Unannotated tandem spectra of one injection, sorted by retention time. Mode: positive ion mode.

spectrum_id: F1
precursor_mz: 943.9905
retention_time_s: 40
mz: [449.728,451.486,545.949,586.768,639.817,689.662,724.013,727.445,730.465,852.738,905.958,918.028,936.568,943.995]
height: [4,25,19,19,13,15,7,4,23,12,13,23,13,100]

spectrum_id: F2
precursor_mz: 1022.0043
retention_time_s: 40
mz: [140.992,141.074,223.098,415.495,465.344,507.811,609.907,623.182,666.660,715.597,727.708,734.823,753.135,861.561,870.587,943.994,944.997,945.292,949.354,977.929,983.689]
height: [29,12,22,36,28,25,16,28,29,17,16,15,58,31,34,100,77,7,25,16,26]

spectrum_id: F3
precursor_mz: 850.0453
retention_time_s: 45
mz: [207.096,227.940,239.952,322.924,334.977,348.955,411.165,462.006,543.942,557.144,583.961,621.122,644.821,655.953,671.608,675.985,692.740,695.986,807.983,808.997,812.579,813.538]
height: [21,28,21,24,22,19,15,14,13,23,19,18,16,20,15,18,21,19,100,30,16,20]

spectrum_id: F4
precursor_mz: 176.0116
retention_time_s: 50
mz: [104.943,106.986,116.056,120.952,121.942,138.947,140.952,156.961]
height: [94,74,70,74,98,69,100,70]

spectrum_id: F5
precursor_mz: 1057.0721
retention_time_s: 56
mz: [136.074,319.930,410.181,535.918,565.851,693.694,790.031,790.966,901.980,911.695,923.513,933.897,943.990,944.996,945.190,945.416,947.106,947.731,962.975,1013.978,1021.992]
height: [100,18,13,10,21,15,20,13,8,16,9,22,38,39,10,15,5,11,9,20,26]

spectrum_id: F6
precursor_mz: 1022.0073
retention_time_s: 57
mz: [101.001,107.966,509.877,528.502,532.711,638.122,642.191,677.942,680.816,738.546,790.238,844.448,859.489,885.432,892.577,906.025,927.769,942.957,943.998,944.272,944.951,944.993]
height: [42,28,13,21,14,15,10,13,19,9,13,15,14,18,13,13,9,18,100,9,15,27]

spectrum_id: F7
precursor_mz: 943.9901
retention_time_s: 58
mz: [216.931,295.930,349.387,350.959,442.477,497.753,546.670,556.050,562.891,573.780,638.695,674.635,689.705,734.619,747.819,754.693,777.833,789.981,823.600,837.994,848.003,943.989]
height: [21,17,14,28,13,16,18,9,27,25,15,16,9,15,11,7,17,13,22,15,17,100]

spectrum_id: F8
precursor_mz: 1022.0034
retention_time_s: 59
mz: [559.712,561.154,753.736,770.031,801.085,829.918,865.961,906.612,943.556,943.994,944.174,944.987,945.026,946.016,988.916]
height: [26,17,20,12,6,16,13,13,19,100,7,41,43,12,6]

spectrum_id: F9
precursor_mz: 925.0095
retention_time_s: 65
mz: [250.911,321.929,453.955,565.966,677.982,789.995,790.995,922.010,923.010]
height: [5,8,4,8,10,15,5,100,48]

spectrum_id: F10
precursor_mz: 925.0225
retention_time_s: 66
mz: [229.927,321.928,565.958,677.975,789.988,922.008,923.016]
height: [4,5,6,11,16,100,29]

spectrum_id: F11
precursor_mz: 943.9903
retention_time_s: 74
mz: [91.956,107.966,132.986,161.020,358.309,395.477,415.832,436.768,451.482,451.524,481.008,530.733,546.507,573.747,635.731,648.714,674.552,732.630,786.265,910.590,937.946,943.987]
height: [12,20,17,18,14,22,9,10,18,17,16,12,20,15,20,11,9,13,14,22,9,100]

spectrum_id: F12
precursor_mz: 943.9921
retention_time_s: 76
mz: [135.000,451.478,452.367,455.751,538.839,550.844,627.632,634.888,644.792,652.349,654.644,659.813,685.681,696.811,762.659,773.033,790.004,800.995,829.259,902.070,918.886,943.979]
height: [14,23,7,8,16,15,14,12,15,23,15,15,12,10,13,10,18,10,24,27,13,100]

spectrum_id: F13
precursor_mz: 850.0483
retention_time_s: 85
mz: [161.996,245.756,248.911,248.939,337.953,389.939,460.988,543.919,563.954,602.325,616.824,644.872,655.973,665.895,672.372,675.987,694.800,790.015,802.359,808.004,808.867,808.995]
height: [22,21,22,22,24,21,9,14,23,22,15,20,14,21,18,15,10,22,8,100,11,15]

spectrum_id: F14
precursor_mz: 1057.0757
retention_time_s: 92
mz: [134.919,134.960,136.072,518.320,531.338,692.645,774.677,815.281,826.687,845.669,889.333,921.620,922.031,934.888,944.000,944.953,945.001,945.960,953.093,961.376,973.702,1013.958]
height: [17,17,32,8,10,15,15,17,9,9,16,17,9,9,100,17,13,12,10,12,12,5]

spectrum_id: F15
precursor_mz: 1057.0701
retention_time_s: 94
mz: [136.071,137.070,513.686,528.781,679.674,879.714,922.968,936.612,942.676,943.691,943.758,943.992,944.967,945.019,945.993,946.983,949.459,949.809,1004.619,1039.918,1040.945,1055.043]
height: [100,38,23,38,40,24,26,28,25,31,28,93,71,28,34,24,26,24,27,26,28,34]

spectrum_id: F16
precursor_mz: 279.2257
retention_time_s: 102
mz: [64.081,109.059,135.936,149.023,188.924,203.948,235.158,236.940]
height: [30,33,30,100,19,28,27,26]

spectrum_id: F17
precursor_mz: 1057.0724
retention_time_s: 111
mz: [136.073,339.755,373.787,490.990,539.070,614.700,616.784,656.111,671.732,708.042,774.328,778.654,779.943,816.623,926.964,943.000,943.978,945.005,946.059,978.964,1021.935,1039.898]
height: [46,27,21,7,10,37,20,21,12,18,14,19,27,14,19,14,100,20,17,14,23,14]

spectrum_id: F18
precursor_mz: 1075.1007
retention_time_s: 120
mz: [107.966,129.989,150.121,154.016,154.036,154.096,155.045,157.047,157.085,158.950,248.905,440.834,667.725,716.312,759.738,787.008,864.398,921.996,943.973,961.938,980.092,995.989]
height: [31,30,33,30,22,100,31,22,26,27,31,27,28,31,28,18,17,25,26,18,18,17]

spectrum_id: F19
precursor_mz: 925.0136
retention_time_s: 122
mz: [433.943,453.947,454.927,543.954,565.954,657.974,677.974,678.987,789.977,790.995,922.010,923.011]
height: [5,5,4,4,8,4,15,4,14,4,100,43]

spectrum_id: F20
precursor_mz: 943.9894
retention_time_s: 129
mz: [328.921,386.935,395.485,451.478,479.782,480.472,498.481,513.727,546.661,566.931,652.308,670.655,676.606,714.034,758.313,766.671,783.026,820.616,902.010,904.019,922.001,943.991]
height: [13,11,19,16,15,19,16,12,15,19,9,10,13,10,12,12,11,13,11,8,13,100]

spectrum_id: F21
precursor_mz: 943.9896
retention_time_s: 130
mz: [107.962,289.331,300.888,316.936,335.229,347.429,393.469,395.838,400.003,442.482,491.697,545.926,644.726,714.864,742.636,766.931,780.011,803.764,838.761,877.526,918.060,943.996]
height: [11,14,19,21,25,17,18,23,11,34,19,14,18,30,26,21,18,21,18,12,15,100]

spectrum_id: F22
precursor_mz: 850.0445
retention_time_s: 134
mz: [308.954,414.814,431.924,460.019,470.831,475.025,543.989,552.779,560.754,587.772,605.703,606.315,661.854,669.691,675.990,695.966,697.090,711.239,807.989,808.067,808.964,810.011]
height: [25,40,20,19,15,31,20,30,22,22,19,31,23,25,19,20,22,18,100,12,25,21]

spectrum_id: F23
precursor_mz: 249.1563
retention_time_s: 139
mz: [133.975,136.075,149.130,150.975,175.058,194.080]
height: [35,100,43,44,47,43]

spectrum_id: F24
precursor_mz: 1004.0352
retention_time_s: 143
mz: [248.914,467.391,489.915,542.523,600.721,625.754,706.041,750.636,782.592,786.678,818.069,943.990,944.095,945.018]
height: [11,18,17,19,18,11,15,15,20,17,16,100,14,25]

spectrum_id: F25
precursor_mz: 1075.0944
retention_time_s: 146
mz: [132.979,154.095,157.042,198.864,664.838,738.849,752.448,772.989,899.585,927.449,931.940,943.967,944.095,974.912,985.958,989.949,998.000]
height: [24,100,26,23,23,19,27,28,14,17,23,23,14,10,21,21,17]

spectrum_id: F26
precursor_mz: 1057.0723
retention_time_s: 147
mz: [89.068,107.966,136.071,252.874,304.072,480.834,630.728,639.148,679.985,721.371,723.543,742.055,855.776,861.684,943.990,944.092,944.168,944.989,945.092,945.171,965.590,1021.966]
height: [10,19,70,18,10,11,16,12,12,18,13,15,18,11,100,16,16,18,10,14,12,20]

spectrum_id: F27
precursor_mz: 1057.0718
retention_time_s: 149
mz: [118.141,134.963,136.072,209.111,240.097,449.375,599.693,787.790,824.177,829.987,833.184,871.405,872.045,891.906,900.713,943.993,944.093,944.932,944.952,945.013,947.014,977.949]
height: [19,11,49,10,11,20,12,16,11,14,11,15,13,13,13,100,13,16,13,26,11,12]

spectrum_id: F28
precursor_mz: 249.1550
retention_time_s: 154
mz: [124.050,136.071,158.915,209.114,214.960,215.150,226.941]
height: [46,100,48,43,53,5,18]

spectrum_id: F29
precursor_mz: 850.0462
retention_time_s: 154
mz: [299.911,431.940,466.389,466.436,466.539,469.959,543.960,562.740,563.973,571.456,615.954,635.034,635.967,636.881,655.984,675.985,719.747,787.505,807.984,808.392,808.579,811.246]
height: [23,15,31,20,9,20,21,21,21,15,12,16,24,14,22,25,22,15,100,12,12,11]

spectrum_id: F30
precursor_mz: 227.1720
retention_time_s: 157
mz: [114.091,114.106,115.092,120.052,126.966,138.960,151.073,181.078]
height: [100,37,59,31,24,33,34,27]

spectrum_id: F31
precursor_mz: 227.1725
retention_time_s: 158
mz: [96.081,114.089,115.091,116.090,116.969,117.927,119.963,124.893,126.894,138.969,148.967,178.907]
height: [9,100,8,10,8,7,12,5,7,10,10,8]

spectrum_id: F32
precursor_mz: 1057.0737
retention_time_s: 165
mz: [76.041,132.984,136.072,172.024,235.011,242.007,359.848,522.421,527.154,606.668,677.999,689.277,713.630,735.548,778.760,789.092,867.995,890.890,943.471,943.979,944.254,944.978]
height: [23,17,88,25,19,19,20,28,20,19,22,21,49,21,24,18,29,17,22,100,25,38]

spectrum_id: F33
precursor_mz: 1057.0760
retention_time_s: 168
mz: [133.984,136.072,243.946,275.766,412.264,452.714,511.893,527.597,546.540,571.665,624.958,708.715,790.597,803.786,829.993,875.717,879.957,943.996,945.007,945.949,946.008,949.490]
height: [29,100,32,35,17,24,22,30,21,27,30,27,19,26,24,23,23,81,61,24,26,18]

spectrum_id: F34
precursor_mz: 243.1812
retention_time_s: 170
mz: [45.044,47.023,63.973,95.081,102.018,102.091,103.096,107.962,108.094,114.971,115.050,115.097,123.115,123.160,124.113,125.043,128.106,129.138,156.142,157.091,184.164,241.138]
height: [26,18,13,15,21,100,21,20,24,24,24,27,50,7,23,18,25,5,18,17,6,23]

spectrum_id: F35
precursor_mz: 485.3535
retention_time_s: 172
mz: [102.089,109.102,123.114,128.106,146.945,165.155,210.845,233.041,237.002,270.863,276.897,281.079,337.766,347.796,353.169,360.909,364.381,368.886,385.249,425.318,428.878,448.160]
height: [85,38,100,46,5,46,25,45,48,29,37,37,45,22,25,12,46,30,30,46,32,32]

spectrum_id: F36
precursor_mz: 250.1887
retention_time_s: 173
mz: [56.902,63.884,93.072,102.024,111.047,116.106,119.084,119.985,120.920,123.117,126.120,142.121,145.047,158.061,162.075,165.071,174.121,190.997,198.930,198.968,202.105,234.938]
height: [11,25,22,9,22,100,21,9,21,52,17,16,33,21,15,19,18,17,12,27,21,6]

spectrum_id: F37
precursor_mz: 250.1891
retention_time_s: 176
mz: [95.085,102.091,109.107,116.108,117.108,120.057,123.017,123.115,124.116,127.966,142.124,145.113,152.992,171.109,184.166,184.948,197.891,198.175,198.917,215.185,234.947,248.236]
height: [18,53,14,100,19,23,24,99,21,12,22,18,19,25,25,15,8,20,20,17,15,17]

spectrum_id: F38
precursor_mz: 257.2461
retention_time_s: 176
mz: [95.082,99.042,101.025,101.873,101.947,102.090,103.094,114.089,123.118,128.108,144.071,145.049,149.006,165.068,167.084,170.992,180.862,202.102,212.139,222.935,227.133,236.940]
height: [33,36,43,42,34,100,44,29,43,25,42,31,28,28,34,25,28,44,33,31,27,28]

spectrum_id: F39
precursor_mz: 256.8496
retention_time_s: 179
mz: [65.932,78.013,95.083,102.089,111.042,123.118,127.968,128.108,145.049,146.052,153.833,169.087,171.109,183.912,185.126,189.099,197.198,202.108,204.076,206.869,216.943,228.117]
height: [11,11,12,34,9,100,15,10,35,9,10,12,13,15,10,13,10,28,10,10,10,12]

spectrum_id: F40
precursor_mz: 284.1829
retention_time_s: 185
mz: [69.085,93.068,99.043,101.023,102.086,123.114,126.053,137.098,144.060,145.050,146.056,154.063,163.090,169.096,183.109,190.066,201.856,202.107,203.105,209.129,222.012,245.148]
height: [23,30,39,36,22,17,39,17,19,100,21,17,18,20,16,19,22,77,20,28,19,17]

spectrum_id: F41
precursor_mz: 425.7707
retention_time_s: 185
mz: [49.962,72.913,93.070,95.081,102.086,123.115,143.089,144.062,145.049,162.071,184.128,202.106,216.123,218.041,228.121,298.201,318.821,324.199,324.228,325.217,341.248,346.250]
height: [10,11,14,11,12,18,13,10,22,10,44,100,11,11,11,10,14,10,12,14,13,12]

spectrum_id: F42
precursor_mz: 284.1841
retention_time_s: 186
mz: [93.062,99.044,101.025,102.026,102.097,123.113,140.149,143.094,143.125,145.048,146.054,147.965,169.099,172.095,197.119,199.772,202.109,208.890,217.122,222.110,223.128,267.067]
height: [25,30,31,22,26,31,24,62,20,100,26,22,27,21,22,24,80,22,26,24,24,31]

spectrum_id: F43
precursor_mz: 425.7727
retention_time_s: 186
mz: [64.070,113.839,113.875,118.871,123.118,143.097,145.049,146.047,154.144,184.130,202.105,203.093,203.114,222.867,229.122,245.147,285.175,285.198,285.697,324.223,331.197,379.016]
height: [29,26,26,29,43,41,53,28,29,35,100,26,72,26,32,49,78,27,29,27,29,28]

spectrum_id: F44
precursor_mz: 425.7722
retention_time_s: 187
mz: [99.042,110.096,123.116,124.039,145.045,162.075,167.934,184.127,202.106,203.108,211.096,228.130,239.096,241.135,285.179,294.059,299.074,322.828,327.231,328.218,367.255,384.726]
height: [31,41,47,48,63,41,29,78,100,33,37,35,29,39,68,30,29,30,34,29,32,29]

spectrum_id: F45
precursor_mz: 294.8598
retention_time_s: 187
mz: [72.988,91.021,102.091,107.134,110.090,115.035,116.109,123.116,126.055,127.045,143.090,144.064,145.053,156.099,169.095,184.118,202.106,227.135,239.952,242.143,245.153,271.145]
height: [29,35,59,28,29,26,28,100,30,28,31,29,55,32,26,31,94,31,26,28,40,28]

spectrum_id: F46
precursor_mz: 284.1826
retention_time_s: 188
mz: [79.066,101.019,102.091,110.090,112.106,117.068,123.114,126.052,145.049,145.089,146.049,147.049,156.093,157.076,172.024,187.027,198.932,202.102,204.113,204.890,209.123,234.953]
height: [15,12,18,12,16,12,31,16,100,10,12,12,12,16,11,15,11,69,10,11,12,11]

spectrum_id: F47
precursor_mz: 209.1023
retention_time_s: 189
mz: [93.047,96.918,104.056,105.045,106.023,106.062,107.060,118.067,120.057,120.098,121.038,121.084,123.057,124.065,138.064,138.962,139.138,140.940,150.065,157.971,195.026]
height: [10,12,9,10,13,16,10,8,10,12,100,11,31,10,26,11,6,6,21,10,7]

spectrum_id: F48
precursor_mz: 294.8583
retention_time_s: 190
mz: [49.979,70.094,101.019,101.047,102.090,110.092,115.040,123.114,124.121,126.054,145.052,146.052,147.047,150.065,155.065,159.063,184.923,202.107,203.109,216.126,217.119,245.138]
height: [18,26,22,20,100,18,43,31,16,19,67,18,18,18,21,38,21,64,33,43,18,19]

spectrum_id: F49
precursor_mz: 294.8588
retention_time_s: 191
mz: [100.863,102.088,115.038,121.090,123.111,126.061,132.940,145.026,145.046,146.066,156.093,159.064,162.082,202.107,203.117,211.979,216.120,228.124,228.876,230.055,239.084,245.157]
height: [39,100,36,36,36,47,28,47,59,39,29,32,39,61,31,28,42,30,30,34,30,35]

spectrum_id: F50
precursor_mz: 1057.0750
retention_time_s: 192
mz: [136.071,194.149,261.082,479.892,628.790,666.250,677.989,698.393,698.799,717.202,733.816,758.191,780.989,882.758,902.046,932.043,943.968,944.011,944.939,944.994,945.993,958.293]
height: [100,33,24,37,20,29,21,19,24,23,18,19,17,17,16,19,39,30,19,17,18,17]

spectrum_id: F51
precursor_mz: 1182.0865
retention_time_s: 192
mz: [67.941,200.064,204.034,225.143,249.043,261.082,261.120,262.089,264.047,522.716,558.766,745.084,748.663,768.822,812.698,819.162,869.708,889.744,910.686,947.559,963.723,1038.442]
height: [11,15,16,9,11,100,14,37,12,8,7,6,9,14,10,8,18,13,14,11,8,10]

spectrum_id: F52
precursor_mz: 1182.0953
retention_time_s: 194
mz: [112.862,218.079,261.081,261.224,261.297,261.949,262.087,263.084,264.108,273.809,463.821,547.741,557.788,569.977,571.746,578.280,643.922,714.895,750.668,802.883,909.533,1000.523]
height: [9,9,100,6,6,9,16,17,6,7,9,6,7,11,11,9,11,7,8,7,7,9]

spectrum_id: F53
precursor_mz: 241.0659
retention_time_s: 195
mz: [115.052,116.054,116.967,117.068,117.139,118.067,120.015,174.984,176.927,180.963,183.856,212.034,212.119]
height: [66,44,43,100,12,34,31,37,49,58,23,47,45]

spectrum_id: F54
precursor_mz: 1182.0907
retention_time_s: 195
mz: [96.004,154.087,186.831,218.173,257.133,261.082,262.082,263.089,388.189,494.702,568.762,591.673,630.803,682.292,745.187,807.373,826.745,870.048,906.631,922.014,1005.844,1012.616]
height: [7,8,8,9,7,100,8,16,7,7,8,10,8,10,9,8,7,6,13,9,7,10]

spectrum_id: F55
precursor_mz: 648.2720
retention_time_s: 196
mz: [200.065,214.106,235.986,261.080,262.084,264.065,267.936,296.026,321.042,331.207,357.010,401.058,408.687,409.734,410.177,411.186,411.219,412.182,413.878,466.831,475.910,537.384]
height: [9,10,8,18,8,10,7,9,11,9,9,9,9,8,100,37,10,9,12,7,7,10]

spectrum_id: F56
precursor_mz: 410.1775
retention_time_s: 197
mz: [117.068,158.976,200.997,226.174,245.890,261.077,266.911,282.908,324.213,341.237,388.193,394.073,410.178]
height: [34,38,22,28,19,41,27,11,27,32,23,14,100]

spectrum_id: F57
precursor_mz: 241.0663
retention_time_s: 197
mz: [91.058,108.938,114.982,115.053,116.056,117.067,118.067,120.979,159.931,188.006,225.101]
height: [29,31,22,100,37,72,31,23,33,27,22]

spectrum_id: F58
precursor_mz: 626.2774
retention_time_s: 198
mz: [156.944,239.086,240.096,241.132,247.115,250.843,261.074,276.974,290.155,360.732,375.896,388.192,388.220,409.476,410.178,411.174,428.963,472.145,478.798,481.528,518.856,538.142]
height: [16,23,17,19,15,18,15,17,17,16,14,20,21,13,100,44,12,16,22,22,13,15]

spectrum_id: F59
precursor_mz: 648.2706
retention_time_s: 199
mz: [117.064,159.063,198.887,234.158,257.874,261.077,262.094,269.708,269.839,353.806,366.882,370.804,376.382,383.657,388.205,395.913,399.684,410.178,411.180,411.231,412.178,413.190]
height: [9,7,8,8,8,14,9,9,8,9,7,8,8,11,9,10,8,100,34,8,21,9]

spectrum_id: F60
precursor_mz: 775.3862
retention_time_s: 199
mz: [76.074,102.080,137.068,247.113,249.901,273.075,274.145,277.932,283.876,290.160,291.169,363.687,387.021,388.195,389.199,390.199,410.192,411.158,411.184,424.982,479.251,694.004]
height: [5,5,4,10,5,6,6,5,5,6,5,7,5,100,22,14,5,5,5,7,5,6]

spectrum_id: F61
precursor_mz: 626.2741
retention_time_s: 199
mz: [100.985,156.949,239.088,239.737,261.083,290.165,311.847,388.177,388.208,396.143,410.181,410.476,411.185,412.167,419.265,441.294,457.095,527.250,548.874]
height: [16,9,24,5,12,18,10,13,11,12,100,4,30,10,11,11,7,9,11]

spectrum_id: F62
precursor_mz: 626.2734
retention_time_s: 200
mz: [157.061,210.016,237.137,239.096,240.094,315.188,338.817,341.110,358.972,380.863,386.129,402.826,403.957,409.215,410.174,411.183,411.743,412.183,470.857,506.893,552.475,577.328]
height: [15,17,13,18,18,15,15,15,12,13,18,16,24,15,100,46,9,15,18,9,16,10]

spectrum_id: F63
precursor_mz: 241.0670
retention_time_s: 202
mz: [89.894,92.055,97.987,115.054,116.061,117.068,118.080,127.002,141.944,142.960,159.996,162.105,168.076,172.955,186.073,201.161]
height: [13,32,36,100,41,97,39,47,32,35,42,52,34,36,40,49]

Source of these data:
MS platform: maXis
Study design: A library of known pharmacologically active compounds was pooled by plate row and analysed by LC-MS/MS to build reference spectra for a spectral library. Each run holds a pool of compounds from one library stock plate, with no biological comparison.
Preparation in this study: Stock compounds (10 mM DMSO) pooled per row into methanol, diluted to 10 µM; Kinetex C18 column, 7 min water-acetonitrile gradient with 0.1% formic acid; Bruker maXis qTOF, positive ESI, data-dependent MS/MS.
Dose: 10 µM
Extract: methanol
Run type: standard
Study: NIH Pharmacologically Active Library
MassIVE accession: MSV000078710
